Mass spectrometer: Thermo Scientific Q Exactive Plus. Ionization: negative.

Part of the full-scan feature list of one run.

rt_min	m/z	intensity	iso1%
4.81	513.1412	2.4e5	24
4.82	229.1559	9.4e5	12
4.83	285.1094	2.0e5	13
4.83	358.1985	1.2e5	17
4.86	138.0197	5.4e5	6
4.86	94.0298	4.3e5	4
4.86	282.0733	4.2e5	12
4.86	323.1250	1.1e5	17
4.86	295.1148	6.4e5	11
4.86	241.0721	1.2e5	-
4.87	189.0770	8.6e5	8
4.87	227.1040	2.2e5	13
4.87	261.0076	1.6e5	-
4.89	411.1272	9.6e5	17
4.89	188.0355	6.7e5	10
4.89	176.0355	4.0e5	9
4.89	144.0455	1.7e5	-
4.89	261.1281	1.3e5	-
4.90	165.1034	2.2e5	-
4.90	292.1404	1.1e5	-
4.90	650.2891	1.0e5	31
4.91	314.1361	2.6e5	14
4.91	539.2580	1.4e5	26
4.91	557.2826	1.2e5	-
4.91	491.1413	1.1e5	-
4.92	300.1203	6.0e5	10
4.92	454.2045	4.2e5	30
4.92	287.1615	2.4e5	13
4.93	494.1783	2.5e5	25
4.94	334.0605	1.7e5	13
4.95	304.1040	8.3e5	13
4.95	538.2409	6.0e5	-
4.95	358.1622	3.5e5	18
4.95	325.0073	3.4e5	10
4.97	303.0624	6.1e5	15
4.97	370.1732	1.7e5	-
4.98	442.2307	4.3e5	20
4.98	315.0726	1.5e5	13
4.98	539.2433	1.2e5	-
4.99	384.2141	2.3e5	17
5.00	397.0559	1.5e5	14
5.00	356.1465	1.2e5	-
5.01	145.0507	2.6e5	5
5.01	225.0771	1.2e5	10
5.03	293.1510	2.0e5	15
5.03	484.2055	1.4e5	21
5.03	423.1807	1.4e5	-
5.03	537.2202	1.3e5	-
5.05	450.2096	8.9e5	19
5.05	416.2042	2.9e5	21
5.07	175.0613	2.5e5	7
5.09	403.1723	8.4e5	17
5.09	138.0561	3.4e5	7
5.09	239.1039	2.5e5	11
5.09	466.1680	1.8e5	21
5.09	361.1982	1.4e5	17
5.10	267.0988	3.6e5	12
5.10	223.1090	1.0e5	-
5.11	276.1090	2.7e5	11
5.11	451.1364	1.0e5	26
5.12	476.2252	6.6e5	22
5.12	523.2259	1.6e5	25
5.12	319.1333	1.5e5	-
5.13	137.0244	8.6e5	7
5.13	257.1509	5.9e5	13
5.13	320.1464	4.4e5	14
5.13	93.0345	2.4e5	7
5.13	263.1403	3.1e5	17
5.13	512.1887	2.2e5	21
5.15	284.1254	9.6e5	12
5.15	199.0978	2.4e5	10
5.16	305.0703	4.4e5	15
5.16	273.1824	1.7e5	16
5.16	261.1285	1.2e5	-
5.17	330.1673	2.2e5	15
5.17	305.0782	1.7e5	12
5.17	245.0127	1.6e5	-
5.18	235.0825	3.0e5	10
5.18	387.1773	2.1e5	15
5.18	257.1399	1.8e5	13
5.19	222.0773	2.1e5	13
5.19	211.0613	1.0e5	-
5.22	433.1140	4.5e5	22
5.22	161.0279	1.0e5	-
5.22	429.1990	2.3e5	20
5.22	258.0443	2.3e5	10
5.24	309.1192	7.6e5	13
5.24	345.2031	4.8e5	18
5.24	407.2147	1.5e5	13
5.24	408.1987	1.2e5	17
5.24	386.0914	1.3e5	17
5.24	318.1097	1.3e5	15
5.25	492.1624	3.2e5	23
5.26	618.3354	3.5e5	34
5.26	372.2139	1.8e5	22
5.26	425.1931	1.6e5	25
5.26	170.0823	1.0e5	-
5.27	245.0932	2.5e5	15
5.28	316.1514	3.6e5	15
5.28	350.1569	3.0e5	-
